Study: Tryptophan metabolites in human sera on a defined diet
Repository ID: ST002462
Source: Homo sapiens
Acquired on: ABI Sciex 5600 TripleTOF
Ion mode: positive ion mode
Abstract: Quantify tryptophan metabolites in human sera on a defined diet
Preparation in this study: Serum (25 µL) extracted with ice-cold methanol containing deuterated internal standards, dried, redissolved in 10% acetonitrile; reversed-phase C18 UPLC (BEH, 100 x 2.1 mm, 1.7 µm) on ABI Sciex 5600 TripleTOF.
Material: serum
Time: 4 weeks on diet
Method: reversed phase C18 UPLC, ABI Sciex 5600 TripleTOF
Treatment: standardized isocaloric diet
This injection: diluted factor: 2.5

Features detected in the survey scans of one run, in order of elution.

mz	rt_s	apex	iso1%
352.355	25	1.5e3	-
110.018	39	3.7e3	-
82.020	39	1.0e3	-
84.966	39	9.9e2	-
156.092	44	1.3e3	-
130.098	44	1.1e3	-
200.062	46	9.6e2	-
408.970	46	9.3e2	-
327.090	51	1.7e3	14
430.966	53	5.2e4	-
362.970	53	3.3e4	6
498.963	53	2.9e4	16
242.953	53	9.5e3	-
446.943	53	7.2e3	7
378.946	53	4.4e3	7
294.973	53	3.4e3	5
219.106	53	2.4e3	10
432.972	53	1.5e3	12
226.976	55	6.3e4	-
158.979	55	4.3e4	-
90.984	55	1.7e4	-
203.073	58	9.3e4	13
162.128	58	1.8e4	-
140.081	58	1.2e4	-
280.124	58	1.1e4	-
130.062	58	7.1e3	-
114.076	58	6.1e3	-
104.116	58	4.0e3	-
136.061	58	3.4e3	-
147.091	58	3.3e3	-
152.047	58	1.4e3	-
331.150	58	1.2e3	-
219.050	58	1.1e3	-
116.081	60	1.1e4	-
258.139	60	6.6e3	-
245.102	60	3.4e3	-
325.152	60	2.9e3	-
70.070	60	1.5e3	-
241.057	60	9.7e2	-
118.097	62	3.3e4	7
276.150	62	8.8e3	-
294.039	62	2.8e3	-
229.180	62	2.7e3	14
370.118	62	1.8e3	-
187.077	62	1.1e3	15
196.128	65	2.8e3	-
219.121	67	1.3e3	-
130.098	69	3.0e3	8
241.182	69	9.6e2	24
79.027	71	5.1e4	-
64.002	71	8.2e3	-
61.014	71	1.9e3	-
132.114	78	8.8e3	12
86.103	78	8.5e3	8
130.062	83	2.7e3	-
137.059	94	2.9e3	14
294.188	94	2.5e3	5
276.175	94	2.2e3	12
339.217	94	9.9e2	-
269.116	94	9.3e2	-
86.067	106	2.0e3	-
128.082	111	2.5e3	-
155.096	111	2.1e3	-
109.085	111	1.5e3	-
232.181	117	4.3e3	-
192.085	122	1.5e3	18
209.114	122	1.5e3	10
120.091	134	4.1e4	15
166.102	134	4.0e4	16
103.063	134	3.6e3	-
149.074	134	2.5e3	-
131.061	134	1.9e3	-
258.147	134	1.1e3	12
352.354	147	1.5e3	-
272.166	154	2.7e3	-
144.079	157	1.1e3	-
328.177	159	1.3e3	-
100.084	163	5.3e3	-
198.145	168	2.9e3	-
158.976	175	2.6e3	-
188.089	182	1.0e5	-
189.094	182	3.7e4	-
146.074	182	1.3e4	-
118.076	182	4.9e3	-
130.098	182	2.3e3	-
111.101	182	1.4e3	-
84.087	182	9.8e2	-
158.096	191	1.0e3	-
246.197	196	3.7e3	14
367.193	196	1.9e3	-
352.353	203	2.8e3	-
353.358	203	1.4e3	-
210.946	203	9.8e2	-
272.166	219	3.1e3	21
100.084	219	2.5e3	-
130.978	223	2.0e3	-
239.175	223	2.0e3	-
112.965	223	1.5e3	-
186.077	223	9.8e2	-
164.087	226	1.7e3	-
182.100	226	9.8e2	-
114.101	228	1.1e3	-
212.162	230	2.5e3	-
199.117	230	1.1e3	-
213.135	230	1.1e3	-
188.090	237	4.4e3	13
114.101	239	1.1e3	-
169.102	244	1.8e3	-
227.113	244	1.2e3	-
123.091	244	1.1e3	-
151.089	244	1.0e3	-
173.098	249	1.4e3	-
213.095	249	9.3e2	-
283.207	258	1.2e3	-
328.272	258	9.5e2	-
156.117	260	2.3e3	-
139.089	260	1.4e3	-
182.134	272	9.9e2	-
275.173	276	4.2e4	-
144.115	281	3.6e3	8
125.118	281	2.4e3	12
171.128	281	1.9e3	-
253.133	281	1.4e3	-
217.130	285	5.9e3	-
105.042	285	3.7e3	-
158.133	288	1.4e3	7
88.046	290	1.1e3	-
187.115	304	3.7e3	15
327.240	306	4.4e3	-
349.226	306	1.6e3	-
114.101	308	2.1e3	-
120.091	308	1.5e3	-
195.102	311	5.6e3	-
321.203	313	2.4e3	-
332.203	313	1.3e3	-
209.101	322	4.7e3	-
123.091	322	1.4e3	-
169.103	322	1.3e3	19
231.149	324	2.6e3	-
114.101	324	1.7e3	-
160.113	324	1.0e3	12
170.135	334	3.8e4	18
210.133	334	2.2e4	-
152.122	334	8.1e3	-
142.136	334	8.0e3	-
153.106	334	6.1e3	-
227.153	334	4.9e3	-
135.093	334	3.8e3	-
125.108	334	3.8e3	10
285.163	334	3.5e3	-
107.095	334	1.9e3	-
130.978	350	1.6e3	-
276.158	357	2.6e3	-
148.090	357	1.5e3	-
166.102	357	1.2e3	-
112.965	359	1.6e3	-
120.092	359	1.3e3	-
489.287	359	1.2e3	-
289.183	359	1.1e3	-
212.148	361	1.1e3	-
194.135	364	6.7e3	15
155.122	366	5.2e3	16
109.110	366	3.3e3	11
273.212	366	1.0e3	20
199.165	368	2.8e4	-
221.149	368	1.6e4	-
172.150	368	1.4e4	15
182.136	368	7.7e3	-
201.133	370	4.7e3	16
241.131	370	4.0e3	18
178.104	370	1.0e3	-
286.234	375	5.7e3	23
96.969	375	2.3e3	-
158.977	375	1.9e3	-
130.077	380	1.0e3	8
310.212	382	1.3e3	-
197.138	387	2.1e3	-
241.131	391	3.5e3	-
303.208	396	6.6e3	25
299.180	403	2.2e3	-
153.038	405	1.4e3	-
175.052	405	9.3e2	-
223.118	407	1.1e3	-
184.152	412	1.6e4	-
158.977	412	2.1e3	-
96.969	412	2.1e3	-
139.124	412	1.9e3	-
121.112	412	1.5e3	-
149.110	412	9.6e2	-
112.965	414	1.1e3	-
273.198	416	1.3e3	23
301.154	430	2.7e3	-
341.150	430	1.0e3	-
319.167	430	9.9e2	-
117.945	430	9.2e2	-
185.133	437	3.1e3	-
97.109	444	2.3e3	-
195.119	444	2.1e3	-
311.182	444	1.4e3	-
271.184	444	1.4e3	21
